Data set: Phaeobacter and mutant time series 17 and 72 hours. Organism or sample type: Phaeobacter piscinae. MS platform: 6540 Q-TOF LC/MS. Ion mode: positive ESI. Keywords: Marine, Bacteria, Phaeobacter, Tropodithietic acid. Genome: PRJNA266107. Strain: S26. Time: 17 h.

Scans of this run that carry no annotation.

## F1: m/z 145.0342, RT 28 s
strong (>30%): 62.9819 104.0082
medium (5-30%): 55.9350
weak (<5%): 58.0661 59.9406 60.9860 62.9290

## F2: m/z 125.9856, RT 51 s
strong (>30%): 40.9697 84.9602
medium (5-30%): 84.9348
weak (<5%): 55.9345 57.9347 82.9400

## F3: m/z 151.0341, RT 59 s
strong (>30%): 66.0190 68.9817 110.0085

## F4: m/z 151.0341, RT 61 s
strong (>30%): 66.0188 68.9816 110.0088
weak (<5%): 82.0134

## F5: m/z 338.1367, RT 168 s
strong (>30%): 84.9600 251.1079 297.1116
medium (5-30%): 81.0682 167.0547 198.9773 269.1169 298.1170
weak (<5%): 185.0339 198.0424 237.0563 250.7979 254.1082

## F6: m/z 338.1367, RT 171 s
strong (>30%): 84.9597 251.1075 269.1173 297.1095
medium (5-30%): 223.0355 223.1130 255.0688
weak (<5%): 207.1168

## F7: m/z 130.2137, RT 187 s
strong (>30%): 43.0538 57.0699 71.0858
medium (5-30%): 41.0383

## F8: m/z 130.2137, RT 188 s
strong (>30%): 41.0383 43.0536
weak (<5%): 55.0540 57.0697

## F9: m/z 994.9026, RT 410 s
strong (>30%): 522.5966 994.9078
weak (<5%): 523.5974

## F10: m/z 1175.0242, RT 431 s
strong (>30%): 1175.0319
medium (5-30%): 522.5964
weak (<5%): 523.5992

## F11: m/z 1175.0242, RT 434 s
strong (>30%): 522.5970
medium (5-30%): 523.5975 1175.0344

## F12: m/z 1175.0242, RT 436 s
strong (>30%): 522.5966
medium (5-30%): 494.5658 523.6000 1175.0302
weak (<5%): 517.9764 519.4641 524.6048

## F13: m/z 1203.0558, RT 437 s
strong (>30%): 1203.0626
medium (5-30%): 522.5964
weak (<5%): 523.5989 1195.5485

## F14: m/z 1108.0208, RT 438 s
strong (>30%): 522.5980 1108.0278
medium (5-30%): 523.6010
weak (<5%): 523.1495

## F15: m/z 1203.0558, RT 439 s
strong (>30%): 1203.0653
medium (5-30%): 522.5974
weak (<5%): 523.6001

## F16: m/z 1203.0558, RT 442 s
strong (>30%): 1203.0640
medium (5-30%): 522.5969

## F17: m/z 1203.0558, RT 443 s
strong (>30%): 1203.0614
medium (5-30%): 522.5959
weak (<5%): 523.6008

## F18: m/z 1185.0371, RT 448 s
strong (>30%): 522.5972 1185.0454
weak (<5%): 523.6003

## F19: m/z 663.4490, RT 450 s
strong (>30%): 439.2017 495.2646
medium (5-30%): 57.0696 383.1401 440.2062 551.3292
weak (<5%): 607.3895

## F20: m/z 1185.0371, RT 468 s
strong (>30%): 1185.0425
medium (5-30%): 522.5961
weak (<5%): 523.5980 1175.5439 1177.2155 1178.0100

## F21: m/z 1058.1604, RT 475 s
strong (>30%): 522.5966
medium (5-30%): 523.6000 1058.1650

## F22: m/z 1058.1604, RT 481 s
strong (>30%): 522.5967
medium (5-30%): 523.6013 1058.1621
weak (<5%): 403.7569

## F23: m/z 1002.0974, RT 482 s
strong (>30%): 522.5961
medium (5-30%): 523.6013 1002.1019

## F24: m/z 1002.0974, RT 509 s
strong (>30%): 494.5661 522.5970
medium (5-30%): 495.5684 523.5999
weak (<5%): 508.5423 522.5565

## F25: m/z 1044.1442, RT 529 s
strong (>30%): 522.5963 1044.1453
medium (5-30%): 523.5978 536.6139
weak (<5%): 522.6981 523.7813

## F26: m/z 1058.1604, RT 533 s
strong (>30%): 522.5959 1058.1643
medium (5-30%): 523.5996

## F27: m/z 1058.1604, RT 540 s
strong (>30%): 522.5967 1058.1648
medium (5-30%): 523.6003

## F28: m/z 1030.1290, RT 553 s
strong (>30%): 522.5963 1030.1348
medium (5-30%): 494.5649 523.6016
weak (<5%): 604.5058

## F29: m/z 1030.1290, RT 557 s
strong (>30%): 522.5966 1030.1355
medium (5-30%): 494.5634 523.5992
weak (<5%): 522.4382 522.5488
